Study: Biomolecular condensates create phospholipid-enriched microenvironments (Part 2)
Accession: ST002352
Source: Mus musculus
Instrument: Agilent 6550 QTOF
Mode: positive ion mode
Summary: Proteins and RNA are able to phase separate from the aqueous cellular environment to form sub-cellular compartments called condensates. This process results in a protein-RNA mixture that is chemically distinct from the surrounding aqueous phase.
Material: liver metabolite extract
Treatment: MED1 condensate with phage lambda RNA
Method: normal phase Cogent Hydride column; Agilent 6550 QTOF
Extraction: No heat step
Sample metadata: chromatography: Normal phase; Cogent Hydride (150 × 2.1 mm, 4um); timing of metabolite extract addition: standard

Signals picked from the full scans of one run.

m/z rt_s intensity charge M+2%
360.3 43 3.4e4 - -
332.2 43 3.2e4 - -
281.2 43 2.1e4 - -
265.2 43 1.9e4 - -
153.1 43 1.2e4 - -
114.1 43 1.0e4 - -
286.2 44 3.2e4 - -
281.2 44 1.8e4 - -
427.4 44 1.5e4 - -
399.3 44 1.1e4 - -
181.1 45 3.4e4 - -
156.1 45 2.2e4 - -
200.1 45 2.0e4 - -
345.1 45 1.4e4 - -
444.3 45 1.3e4 - -
151.1 45 1.3e4 - -
234.1 45 1.0e4 - -
200.2 45 8.7e3 - -
352.2 45 8.4e3 - -
382.4 45 7.9e3 - -
388.3 46 3.0e4 - -
125.1 46 2.7e4 - -
137.1 46 2.3e4 - -
173.1 46 1.8e4 - -
243.1 46 1.8e4 - -
245.2 46 1.5e4 - -
323.2 46 1.4e4 - -
207.1 46 1.4e4 - -
221.1 46 1.3e4 - -
316.1 46 1.2e4 - -
161.1 46 7.8e3 - -
251.2 47 2.5e4 - -
256.2 47 1.6e4 - -
207.1 47 1.4e4 - -
127.1 47 9.6e3 - -
197.2 47 8.7e3 - -
371.1 48 3.1e4 - -
189.1 48 2.6e4 - -
930.2 48 2.2e4 - -
300.2 48 1.7e4 - -
187.1 48 1.4e4 - -
467.4 48 1.2e4 - -
231.2 48 1.1e4 - -
481.5 48 1.0e4 - -
333.1 48 9.0e3 - -
289.2 48 8.5e3 - -
300.2 49 3.4e4 - -
279.2 49 2.0e4 - -
215.2 49 1.7e4 - -
286.2 49 1.7e4 - -
269.2 49 1.6e4 - -
902.2 49 1.4e4 - -
141.1 49 1.3e4 - -
138.1 49 1.2e4 - -
203.1 49 1.1e4 - -
360.3 50 3.5e4 - -
279.2 50 1.9e4 - -
442.4 50 1.6e4 - -
297.2 50 1.4e4 - -
195.1 50 1.2e4 - -
479.5 50 7.9e3 - -
416.3 51 2.3e4 - -
427.4 51 1.6e4 - -
386.3 52 2.9e4 - -
265.1 52 2.1e4 - -
411.3 52 1.9e4 - -
137.1 53 2.1e4 - -
413.4 53 1.9e4 - -
151.1 53 1.4e4 - -
386.3 53 1.2e4 - -
309.2 53 1.1e4 - -
359.3 53 9.7e3 - -
335.0 54 3.4e4 1 -
416.2 54 3.0e4 - -
674.3 54 3.0e4 1 -
689.2 54 1.8e4 - -
428.4 54 1.7e4 - -
370.3 54 1.7e4 - -
350.3 54 1.4e4 - -
365.3 54 1.3e4 - -
675.2 55 2.1e4 - -
409.4 55 1.9e4 - -
279.2 55 1.8e4 - -
632.2 55 1.8e4 - -
323.2 55 1.4e4 - -
423.4 55 1.4e4 - -
703.2 55 1.3e4 - -
382.3 55 1.2e4 - -
387.3 55 1.0e4 - -
226.2 55 8.8e3 - -
93.1 55 8.7e3 - -
385.3 56 2.9e4 - -
395.3 56 2.3e4 1 -
343.2 56 1.9e4 - -
323.3 56 1.6e4 - -
460.3 56 1.4e4 - -
695.4 56 1.3e4 - -
451.5 56 1.0e4 - -
451.4 56 1.0e4 - -
208.1 56 1.0e4 - -
403.3 56 9.6e3 - -
316.2 57 3.5e4 - -
388.3 57 3.5e4 - -
247.1 57 2.9e4 - -
424.4 57 2.7e4 - -
397.3 57 2.7e4 - -
351.2 57 2.6e4 1 -
411.4 57 2.5e4 - -
399.3 57 2.3e4 - -
255.2 57 2.1e4 - -
425.4 57 2.1e4 - -
439.4 57 2.1e4 - -
425.4 57 2.0e4 - -
427.4 57 1.9e4 - -
380.3 57 1.8e4 - -
311.2 57 1.4e4 - -
440.4 57 1.4e4 - -
349.2 57 1.4e4 - -
348.2 57 1.3e4 - -
437.4 57 1.2e4 - -
509.5 57 1.2e4 - -
351.3 57 1.1e4 - -
107.1 57 1.1e4 - -
368.3 57 1.1e4 - -
418.2 57 1.0e4 - -
470.4 57 1.0e4 - -
474.3 57 9.5e3 - -
510.5 57 9.4e3 - -
468.4 58 3.3e4 1 -
383.3 58 3.1e4 - -
482.4 58 3.0e4 1 -
400.3 58 2.8e4 - -
267.2 58 2.7e4 - -
281.2 58 2.4e4 - -
367.4 58 2.3e4 - -
141.1 58 1.7e4 - -
442.4 58 1.7e4 - -
139.1 58 1.6e4 - -
458.4 58 1.4e4 - -
469.4 58 1.3e4 - -
365.3 58 1.3e4 - -
437.4 58 1.1e4 - -
249.2 58 9.7e3 - -
524.5 58 9.4e3 - -
254.2 58 9.0e3 - -
512.4 59 3.2e4 - -
381.3 59 3.2e4 1 -
386.3 59 3.1e4 - -
526.4 59 2.6e4 - -
279.2 59 2.1e4 - -
413.4 59 2.0e4 - -
540.4 59 1.7e4 - -
290.2 59 1.6e4 - -
151.1 59 1.5e4 - -
221.2 59 1.3e4 - -
365.3 59 1.2e4 - -
177.1 59 1.1e4 - -
193.2 59 9.8e3 - -
523.5 59 9.1e3 - -
367.3 60 3.2e4 - -
251.2 60 2.7e4 - -
169.1 60 2.6e4 - -
377.2 60 2.5e4 - -
281.2 60 2.5e4 - -
518.3 60 2.4e4 - -
556.4 60 2.3e4 - -
582.3 60 2.2e4 - -
153.1 60 2.2e4 - -
570.5 60 2.2e4 - -
265.2 60 2.1e4 - -
357.3 60 2.0e4 - -
121.1 60 2.0e4 - -
241.1 60 1.9e4 - -
284.2 60 1.9e4 - -
395.4 60 1.9e4 - -
245.2 60 1.6e4 - -
253.1 60 1.4e4 - -
375.3 60 1.3e4 - -
481.5 60 1.3e4 - -
135.1 60 1.2e4 - -
431.3 60 1.2e4 - -
331.3 60 1.2e4 - -
373.3 60 1.2e4 - -
584.5 60 1.1e4 - -
292.2 60 9.8e3 - -
254.2 60 9.3e3 - -
903.4 61 2.6e4 1 -
600.5 61 1.7e4 - -
361.3 61 1.6e4 - -
348.2 61 1.5e4 - -
320.2 61 1.5e4 - -
454.4 61 1.3e4 - -
614.5 61 1.3e4 - -
389.3 61 1.1e4 - -
182.1 61 8.8e3 - -
402.3 62 3.3e4 - -
399.3 62 2.1e4 - -
155.1 62 1.7e4 - -
202.1 64 3.1e4 - -
610.1 64 1.8e4 - -
312.3 64 1.4e4 - -
186.1 64 1.4e4 - -
650.1 64 1.3e4 - -
954.1 64 1.2e4 - -
639.1 64 1.1e4 - -
210.2 64 9.5e3 - -
925.2 64 7.9e3 - -
901.2 65 2.9e4 1 -
145.1 65 2.8e4 - -
496.4 65 1.2e4 - -
662.1 65 1.1e4 - -
359.3 65 1.1e4 - -
315.2 66 2.6e4 - -
119.1 66 1.8e4 - -
114.1 66 1.0e4 - -
110.1 66 9.3e3 - -
288.2 67 3.4e4 - -
325.2 67 2.2e4 - -
372.2 67 1.7e4 - -
302.2 67 1.5e4 - -
169.1 67 1.3e4 - -
373.3 67 1.1e4 - -
332.3 67 8.5e3 - -
167.1 68 3.4e4 - -
259.2 68 3.4e4 - -
274.2 68 3.0e4 - -
531.3 68 2.6e4 - -
399.3 68 2.5e4 - -
202.1 68 2.5e4 - -
430.4 68 2.3e4 - -
304.2 68 2.2e4 - -
314.2 68 2.0e4 - -
482.4 68 1.9e4 1 -
433.2 68 1.7e4 - -
171.1 68 1.6e4 - -
230.1 68 1.6e4 - -
275.2 68 1.4e4 - -
166.1 68 1.3e4 - -
340.3 68 1.2e4 - -
142.1 68 1.2e4 - -
115.1 68 1.2e4 - -
247.2 68 1.1e4 - -
404.3 68 1.1e4 - -
292.2 68 1.1e4 - -
212.1 68 8.8e3 - -
272.2 69 3.6e4 - -
386.3 69 3.4e4 1 -
227.1 69 2.3e4 - -
213.1 69 2.2e4 - -
385.3 69 2.0e4 - -
356.3 69 1.8e4 - -
123.1 69 1.7e4 - -
244.2 69 1.5e4 - -
344.3 69 1.4e4 - -
258.2 69 1.4e4 - -
100.1 69 1.3e4 - -
163.1 69 1.2e4 - -
303.2 69 1.1e4 - -
482.5 69 1.1e4 - -
258.2 70 3.4e4 - -
183.1 70 3.2e4 - -
193.1 70 1.9e4 - -
335.2 70 1.7e4 - -
376.3 70 1.5e4 - -
326.3 70 1.5e4 - -
362.3 70 1.5e4 - -
334.2 70 1.4e4 - -
274.2 70 1.3e4 - -
390.3 70 1.3e4 - -
214.2 70 1.2e4 - -
157.1 70 1.0e4 - -
418.3 70 1.0e4 - -
238.1 70 9.6e3 - -
484.4 70 9.2e3 - -
263.2 70 8.9e3 - -
335.3 70 8.4e3 - -
259.2 71 3.5e4 - -
318.2 71 3.4e4 - -
370.3 71 3.3e4 - -
237.2 71 3.1e4 - -
244.2 71 3.0e4 - -
215.1 71 3.0e4 - -
416.3 71 2.8e4 - -
153.1 71 2.6e4 - -
86.1 71 2.4e4 - -
281.2 71 2.1e4 - -
165.1 71 1.9e4 - -
309.3 71 1.8e4 - -
218.1 71 1.6e4 - -
383.0 71 1.5e4 - -
277.2 71 9.6e3 - -
524.5 71 8.2e3 - -
498.5 71 7.6e3 - -
356.3 72 3.6e4 - -
385.3 72 2.9e4 1 -
384.3 72 2.6e4 - -
197.2 72 2.6e4 - -
185.1 72 2.6e4 - -
342.3 72 2.5e4 - -
354.2 72 1.9e4 - -
381.4 72 1.9e4 - -
337.3 72 1.7e4 - -
185.2 72 1.6e4 - -
228.2 72 1.5e4 - -
209.1 72 1.4e4 - -
260.2 72 1.4e4 - -
125.1 72 1.4e4 - -
290.2 72 1.2e4 - -
135.1 72 1.2e4 - -
155.1 72 1.2e4 - -
127.1 72 1.2e4 - -
326.2 72 1.1e4 - -
306.2 72 1.1e4 - -
400.4 72 1.1e4 - -
101.1 72 1.0e4 - -
186.1 72 9.8e3 - -
479.5 72 9.1e3 - -
211.2 72 9.1e3 - -
287.2 73 3.6e4 - -
273.2 73 3.5e4 - -
95.1 73 3.4e4 - -
301.2 73 3.4e4 - -
253.2 73 3.2e4 - -
230.2 73 3.2e4 - -
273.2 73 3.1e4 - -
216.2 73 3.1e4 - -
339.3 73 3.1e4 - -
232.2 73 3.0e4 - -
353.3 73 3.0e4 - -
397.4 73 3.0e4 1 -
211.2 73 3.0e4 - -
267.2 73 3.0e4 - -
199.1 73 2.5e4 - -
413.4 73 2.1e4 - -
139.1 73 1.9e4 - -
453.4 73 1.6e4 - -
151.1 73 1.6e4 - -
441.4 73 1.5e4 - -
348.2 73 1.5e4 - -
456.4 73 1.4e4 - -
495.5 73 1.2e4 - -
468.4 73 1.2e4 - -
147.1 73 1.1e4 - -
342.2 73 1.1e4 - -
188.1 73 1.1e4 - -
161.1 73 1.1e4 - -
114.1 73 1.1e4 - -
191.1 73 1.0e4 - -
163.1 73 1.0e4 - -
207.2 73 9.8e3 - -
149.1 73 9.7e3 - -
401.3 73 9.4e3 - -
368.4 73 9.2e3 - -
226.2 73 9.1e3 - -
93.1 73 8.5e3 - -
537.5 73 8.2e3 - -
396.4 73 7.9e3 - -
253.2 74 3.5e4 - -
239.2 74 3.2e4 - -
345.1 74 3.2e4 - -
197.1 74 3.2e4 - -
251.2 74 3.1e4 - -
111.0 74 3.1e4 - -
411.4 74 2.8e4 1 -
97.1 74 2.8e4 - -
329.2 74 2.5e4 - -
398.4 74 2.5e4 - -
137.1 74 2.3e4 - -
179.1 74 2.3e4 - -
265.2 74 2.2e4 - -
367.4 74 2.0e4 - -
242.2 74 1.9e4 - -
428.4 74 1.9e4 - -
311.2 74 1.8e4 - -
412.4 74 1.8e4 - -
426.4 74 1.8e4 - -
183.1 74 1.7e4 - -
111.1 74 1.6e4 - -
467.4 74 1.6e4 - -
323.3 74 1.6e4 - -
318.2 74 1.6e4 - -
409.4 74 1.5e4 - -
237.1 74 1.5e4 - -
239.1 74 1.3e4 - -
165.1 74 1.3e4 - -
455.4 74 1.2e4 - -
179.1 74 1.2e4 - -
517.3 74 1.1e4 - -
91.1 74 1.1e4 - -
368.3 74 9.8e3 - -
469.4 74 9.5e3 - -
418.3 74 9.2e3 - -
173.1 74 9.0e3 - -
500.3 75 2.6e4 - -
465.3 75 2.3e4 - -
235.2 75 1.3e4 - -
221.2 75 9.7e3 - -
711.3 76 1.8e4 - -
773.6 76 1.2e4 - -
918.4 76 1.1e4 - -
